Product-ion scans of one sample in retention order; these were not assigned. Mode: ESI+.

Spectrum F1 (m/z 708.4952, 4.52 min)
major (>50%): m/z 451.3754 708.4905
moderate (10-50%): m/z 88.1133 411.3832
minor (<10%): m/z 427.2533 184.0727 487.4477 690.4874

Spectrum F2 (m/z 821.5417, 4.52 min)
major (>50%): m/z 708.4138 708.4938 821.5428 786.5061 451.3753
moderate (10-50%): m/z 350.1706 568.3350 219.1746
minor (<10%): m/z 184.0729 804.5208 427.2560 411.3814 690.4858 487.4445

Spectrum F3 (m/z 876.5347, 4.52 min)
major (>50%): m/z 708.4119 786.5014 708.4954 350.1692 821.5366
moderate (10-50%): m/z 451.3744 568.3420 219.1742
minor (<10%): m/z 690.4909 411.3826 427.2502 804.5232

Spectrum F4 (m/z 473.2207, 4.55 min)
major (>50%): m/z 417.1588
moderate (10-50%): m/z 473.2215 361.0962
minor (<10%): m/z 147.0202 165.0307 305.0338 229.0021 361.1924 147.1167

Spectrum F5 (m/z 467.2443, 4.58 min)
major (>50%): m/z 417.1596
moderate (10-50%): m/z 427.2500 467.2440
minor (<10%): m/z 361.0948 229.0020 335.1749 279.1129

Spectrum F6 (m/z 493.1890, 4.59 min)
major (>50%): m/z 417.1591
moderate (10-50%): m/z 427.2492 493.1905 467.2445
minor (<10%): m/z 361.0917 223.0538 102.1268 229.0005 241.0648

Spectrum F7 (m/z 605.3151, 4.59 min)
major (>50%): m/z 605.3101
moderate (10-50%): m/z 417.1576 493.1900 427.2530
minor (<10%): m/z 467.2440 399.1497 493.3934 223.0486 361.1018 279.1132 493.3418 225.0680 305.0346 467.3830 287.0243 335.1829 476.3113 229.0038 420.2417 271.2093 493.4478 493.3048

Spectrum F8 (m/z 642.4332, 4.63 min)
major (>50%): m/z 625.3206 624.3185
moderate (10-50%): m/z 512.1934 568.2509 511.1920 513.1954 569.2604
minor (<10%): m/z 565.2507 625.4067 456.1318 455.1275 642.4347 509.1839 567.2529 337.1835

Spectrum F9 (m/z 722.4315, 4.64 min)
major (>50%): m/z 722.4218 621.3082
moderate (10-50%): m/z 643.2915 102.1282
minor (<10%): m/z 509.1830 565.2441

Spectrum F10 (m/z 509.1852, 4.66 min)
major (>50%): m/z 509.1836
moderate (10-50%): m/z 223.0510 453.1214
minor (<10%): m/z 419.3151 149.0224 279.1129 397.0586 241.0618 297.1248 275.1627 205.0410 293.1732 141.0699 147.0217 159.0790 143.0853 175.0143 507.5566

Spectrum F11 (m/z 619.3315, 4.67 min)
major (>50%): m/z 509.1845
moderate (10-50%): m/z 223.0506 453.1226
minor (<10%): m/z 419.3176 397.0596 241.0622 279.1155

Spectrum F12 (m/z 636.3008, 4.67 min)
major (>50%): m/z 509.1826
moderate (10-50%): m/z 453.1241 223.0516
minor (<10%): m/z 397.0606 419.3045 279.1160 241.0585

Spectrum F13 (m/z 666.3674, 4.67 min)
major (>50%): m/z 659.2638 666.3654
moderate (10-50%): m/z 509.1848 621.3076
minor (<10%): m/z 453.1215 223.0515

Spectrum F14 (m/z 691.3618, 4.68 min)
major (>50%): m/z 659.2637 666.3632
moderate (10-50%): m/z 621.3103 509.1858 691.3651 71.0620
minor (<10%): m/z 453.1247

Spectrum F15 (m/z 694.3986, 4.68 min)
major (>50%): m/z 694.3978
moderate (10-50%): m/z 659.2654 666.3647 621.3105 509.1834 74.0982 579.5355 691.3635
minor (<10%): m/z 453.1243 223.0534 619.2937 565.2507

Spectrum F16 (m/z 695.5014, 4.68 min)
major (>50%): m/z 695.5022
moderate (10-50%): m/z 659.2667 666.3656 579.5303 621.3098
minor (<10%): m/z 509.1858 691.3639 580.5356 74.0984 622.3128 453.1201 131.0850 565.2513 385.2716 693.2880 117.0704 145.1004 133.0992 159.1167 119.0870 407.2521

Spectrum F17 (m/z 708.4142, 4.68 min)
major (>50%): m/z 708.4141
moderate (10-50%): m/z 88.1133 695.5020
minor (<10%): m/z 694.3993 659.2599 621.3082 666.3640 579.5339 706.1567 695.3908 580.5391 509.1857 691.3682

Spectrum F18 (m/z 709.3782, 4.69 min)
major (>50%): m/z 88.1134
moderate (10-50%): m/z 89.1165 621.3106
minor (<10%): m/z 695.5062 707.1624 89.0717

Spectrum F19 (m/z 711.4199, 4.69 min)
major (>50%): m/z 709.4178
moderate (10-50%): m/z 708.4147 711.4224

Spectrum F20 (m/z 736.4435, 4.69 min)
major (>50%): m/z 709.4179
moderate (10-50%): m/z 708.4071 711.4210 116.1430
minor (<10%): m/z 736.4445 621.3052

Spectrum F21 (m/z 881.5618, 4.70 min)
major (>50%): m/z 696.5042
moderate (10-50%): m/z 695.5016
minor (<10%): m/z 698.2320 386.2769 385.2735 709.4196 694.2872 399.2721 398.2679

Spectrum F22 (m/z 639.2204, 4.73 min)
major (>50%): m/z 622.3119 566.2492
moderate (10-50%): m/z 510.1875 509.1841 565.2473 454.1259 621.3103 336.1809 453.1223 335.1773 279.1146
minor (<10%): m/z 272.2093 280.1180 223.0515 271.2058 623.7537 623.9548 624.1368 623.3616 224.0551 624.3237 620.3340

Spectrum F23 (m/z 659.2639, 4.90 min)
major (>50%): m/z 592.4505
moderate (10-50%): m/z 659.2625 458.4175
minor (<10%): m/z 325.3091

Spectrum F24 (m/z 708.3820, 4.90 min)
major (>50%): m/z 592.4501 88.1128
moderate (10-50%): m/z 659.2648 458.4181

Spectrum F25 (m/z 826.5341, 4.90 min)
major (>50%): m/z 708.4155
moderate (10-50%): m/z 826.5381 592.4498
minor (<10%): m/z 184.0710 659.2626 458.4184

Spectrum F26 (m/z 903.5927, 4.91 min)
major (>50%): m/z 708.4136 826.5397
moderate (10-50%): m/z 592.4510 718.4898 184.0725
minor (<10%): m/z 207.9992 659.2697 391.2867 816.4623

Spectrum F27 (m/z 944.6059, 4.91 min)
major (>50%): m/z 903.4938
moderate (10-50%): m/z 826.5406 708.4154 944.6139 718.4871 903.5974
minor (<10%): m/z 592.4510 207.9981 659.2662 816.4709

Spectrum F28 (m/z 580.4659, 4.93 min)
major (>50%): m/z 580.4697 302.1453 301.1416
moderate (10-50%): m/z 413.3060 59.0627 133.0645
minor (<10%): m/z 563.3744 263.2370 177.0910 429.2912 429.3094

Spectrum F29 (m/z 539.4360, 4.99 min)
major (>50%): m/z 478.3879 354.3724
moderate (10-50%): m/z 522.4122 473.2798
minor (<10%): m/z 473.2555 252.1207 539.4377 191.1056 149.0946 206.1159 284.2936 473.3886 473.3542 59.0640

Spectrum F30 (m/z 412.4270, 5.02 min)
major (>50%): m/z 366.3753 59.0623 366.2556 284.2900
moderate (10-50%): m/z 395.4002 395.2681 366.2716 412.4230 279.0999 366.2943 239.1413 363.3262 324.1530
minor (<10%): m/z 163.0741 395.3752 182.9594 366.1309 366.3389 205.1926 177.1716 87.0462 57.0760

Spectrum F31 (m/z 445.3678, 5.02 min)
major (>50%): m/z 413.2644
moderate (10-50%): m/z 433.3320 149.0229
minor (<10%): m/z 366.2697 301.1409 275.1678 289.1831

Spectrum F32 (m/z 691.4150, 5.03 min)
major (>50%): m/z 675.5441 413.2657
moderate (10-50%): m/z 184.0729 691.4094 301.1407 675.4295
minor (<10%): m/z 433.3301

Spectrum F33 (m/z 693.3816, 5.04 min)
major (>50%): m/z 413.2652 675.5430 691.4074 693.3815
moderate (10-50%): m/z 301.1411 675.4238
minor (<10%): m/z 184.0721 59.0622 415.2740 433.3306 691.5146

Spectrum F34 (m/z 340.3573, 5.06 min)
major (>50%): m/z 301.1422 340.3573
moderate (10-50%): m/z 149.0231

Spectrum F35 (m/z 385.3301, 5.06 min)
major (>50%): m/z 301.1396 340.3555
moderate (10-50%): m/z 149.0235

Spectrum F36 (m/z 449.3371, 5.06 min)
major (>50%): m/z 149.0233
moderate (10-50%): m/z 59.0628 391.2861 449.3368
minor (<10%): m/z 167.0331 279.1602

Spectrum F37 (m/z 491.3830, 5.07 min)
major (>50%): m/z 149.0231 449.3347 391.2855 59.0631
minor (<10%): m/z 279.1628 167.0351 340.3580 449.3867 449.4332

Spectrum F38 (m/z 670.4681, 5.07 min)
major (>50%): m/z 301.1400 653.4464
moderate (10-50%): m/z 670.4752 519.3688 119.0852 449.3385 385.2968 391.2852 491.3903 239.2353
minor (<10%): m/z 501.3580 579.3019 579.2766 135.0819 279.1582 579.5432 520.4283 340.3536 520.3663 129.0551

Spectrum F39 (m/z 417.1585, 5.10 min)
major (>50%): m/z 149.0232
moderate (10-50%): m/z 235.1698 179.1059 195.0191
minor (<10%): m/z 229.0049 361.1023 261.1228 218.1048 195.0565 149.0782 147.1108 261.1078 205.1716 191.0701

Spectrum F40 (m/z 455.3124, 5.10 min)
major (>50%): m/z 455.3093 417.1528 149.0216
moderate (10-50%): m/z 235.1692 414.2721 417.2575 147.1183 261.1288 335.1710
minor (<10%): m/z 175.0190 59.0617 179.1092 235.1278 226.1464 195.0112 335.1219 417.2201 417.2374 414.2578 59.0680 139.1198 229.0059

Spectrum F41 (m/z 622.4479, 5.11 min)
major (>50%): m/z 455.3156 417.1588 119.0858 605.3165
moderate (10-50%): m/z 510.1853 605.4098 414.2693 487.2308 566.2597 605.4380 235.1694 361.1018 272.2097 455.3599 549.2554 149.0221 493.1946 279.1140 455.2209 487.3733 223.0493 229.0058

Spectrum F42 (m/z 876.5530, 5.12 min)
major (>50%): m/z 876.5527
moderate (10-50%): m/z 184.0728 817.5474
minor (<10%): m/z 688.3968 678.5035 802.5379 632.3308 576.2703 744.4569 219.1750 722.5306 599.5070 722.4307 163.1111 800.5245

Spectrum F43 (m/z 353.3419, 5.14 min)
major (>50%): m/z 337.2096
moderate (10-50%): m/z 149.0229 279.0912 69.0709 74.0971 205.0907 337.3303 335.2806 313.1683 337.2539 313.1308 335.2341
minor (<10%): m/z 313.3300 270.0989 57.0781 59.0614 155.0458 219.0509 196.1391 74.1052

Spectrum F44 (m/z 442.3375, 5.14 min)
major (>50%): m/z 352.3568
moderate (10-50%): m/z 353.3613 337.2082
minor (<10%): m/z 352.2299 425.2988 425.3995 425.3289 313.1331 352.2639 59.0510

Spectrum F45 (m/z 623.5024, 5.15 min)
major (>50%): m/z 621.3094 623.5034
moderate (10-50%): m/z 509.1851 352.3574 565.2504 453.1234
minor (<10%): m/z 353.3545 279.1173 223.0537 335.1754 621.3960 271.2071 621.4889 337.2151

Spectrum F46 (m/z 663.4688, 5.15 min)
major (>50%): m/z 621.3113
moderate (10-50%): m/z 509.1844 565.2493 638.3318 623.4996
minor (<10%): m/z 453.1237 335.1772 279.1165 223.0511 271.2068

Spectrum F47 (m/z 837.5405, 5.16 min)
major (>50%): m/z 701.5605
moderate (10-50%): m/z 184.0724 710.5132
minor (<10%): m/z 837.5295 710.4266

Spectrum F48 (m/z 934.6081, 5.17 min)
major (>50%): m/z 852.5540
moderate (10-50%): m/z 898.5367
minor (<10%): m/z 184.0727 701.5609 876.5499

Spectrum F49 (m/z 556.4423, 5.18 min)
major (>50%): m/z 412.3796
moderate (10-50%): m/z 329.2886 447.2838 556.4373 412.2916 156.1349 329.1936 157.0984 297.2779 412.2461 149.0215 395.3778 395.3943 175.1188
minor (<10%): m/z 447.3447 395.2702 59.0622 395.4181 447.2440 447.3644 447.3952 175.1376

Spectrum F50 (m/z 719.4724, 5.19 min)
major (>50%): m/z 412.3794
moderate (10-50%): m/z 556.4380 219.1735 702.4382 556.3813 719.4774 412.2843 395.3796 395.2674 329.2805 184.0720 412.3014 329.1951 297.2832 447.2781 441.2969 149.0211 556.4755
minor (<10%): m/z 371.2190 447.4285 133.0883 297.2614

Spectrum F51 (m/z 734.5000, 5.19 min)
major (>50%): m/z 723.5397
moderate (10-50%): m/z 664.4656 540.4734
minor (<10%): m/z 549.4889

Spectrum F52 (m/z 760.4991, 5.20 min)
major (>50%): m/z 723.5378
moderate (10-50%): m/z 702.5614 750.5607 184.0723 760.5016 664.4644 540.4757 734.5694 619.4703
minor (<10%): m/z 575.5043 549.4855 734.5012 701.5506

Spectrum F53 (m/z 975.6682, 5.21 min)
major (>50%): m/z 623.5015 808.5102 975.6639
minor (<10%): m/z 723.5384 760.5847 702.5634 760.4956

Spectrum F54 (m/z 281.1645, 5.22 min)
major (>50%): m/z 151.0276 150.0258 149.0223
moderate (10-50%): m/z 207.0909
minor (<10%): m/z 206.0913 121.0279 123.0353 57.0738 122.0326 205.0912

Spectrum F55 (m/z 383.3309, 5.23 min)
major (>50%): m/z 383.3255 151.0289 150.0276
moderate (10-50%): m/z 149.0236 301.1387 207.0929 317.1185 281.1637
minor (<10%): m/z 135.1184 281.0997 127.0860 157.1005 165.1647 133.1051 81.0686 274.9691 175.1153 239.1483 185.1369 281.1944 281.2145

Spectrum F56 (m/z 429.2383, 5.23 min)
major (>50%): m/z 383.3297
moderate (10-50%): m/z 301.1417 151.0287 429.2430 150.0239 149.0236
minor (<10%): m/z 281.1601 317.1132 207.0874 150.0345 59.0615 281.1830 383.1487

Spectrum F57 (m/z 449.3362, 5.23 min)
major (>50%): m/z 59.0628
moderate (10-50%): m/z 449.3387 383.3362
minor (<10%): m/z 301.1435 429.2375 151.0278

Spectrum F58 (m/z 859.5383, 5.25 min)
major (>50%): m/z 822.5034 599.5031
moderate (10-50%): m/z 59.0631 673.5176
minor (<10%): m/z 313.2749 674.5235 736.5261

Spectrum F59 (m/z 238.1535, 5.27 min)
major (>50%): m/z 219.1761
moderate (10-50%): m/z 203.1440 196.1091 84.0837 87.0425
minor (<10%): m/z 195.0555 59.0511 129.0660 177.0105 159.1226 145.0628 219.1234 195.0212 185.1311 196.1404 154.0547 135.0802 133.1052 203.1611 187.1076 173.0954 155.0808

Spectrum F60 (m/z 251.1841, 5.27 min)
major (>50%): m/z 219.1751
moderate (10-50%): m/z 149.0226 203.1415 59.0519 149.0312 196.1414 251.1872 238.1430 195.0569 121.0295
minor (<10%): m/z 238.1169 161.1320 205.1242 205.0818 251.1805 57.0356 179.0768 177.0409 156.0662 155.0856 145.1029 221.1379

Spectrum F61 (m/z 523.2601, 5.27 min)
major (>50%): m/z 523.2571 159.0798
moderate (10-50%): m/z 235.1704 277.2142 159.0214 215.0819 219.1767 131.0843
minor (<10%): m/z 179.1028 107.0493 253.1235 203.1419 144.0557 251.1897 145.0648 131.0488 141.0680 133.0638 117.0727 277.1563 147.0792 149.0226

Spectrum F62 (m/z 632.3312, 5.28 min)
major (>50%): m/z 301.1420 523.2618
moderate (10-50%): m/z 235.1695 159.0797 163.1119
minor (<10%): m/z 215.0840 277.2178 219.1776 579.2911 632.3348 159.0212 179.1064 579.4683 579.5402 253.1217 579.2735 523.4046

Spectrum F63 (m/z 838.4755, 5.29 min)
major (>50%): m/z 828.5551 838.4745
moderate (10-50%): m/z 184.0732 817.5353
minor (<10%): m/z 564.3425 632.3329 782.5140 780.5506

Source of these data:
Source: Mus musculus
Time: 1 year old
Genotype: Abca1/Abcg1 double knockout, rod specific
Material: retinal tissue
Dataset: Metabolomics Workbench ST000682 - GNPS - Retinal tissue knockout to study efflux of cholesterol (AGCA1/G1 double KO - TY and LysM cre) - part II
Keywords: Metabolomics Workbench, ST000682, MS analysis
Accession: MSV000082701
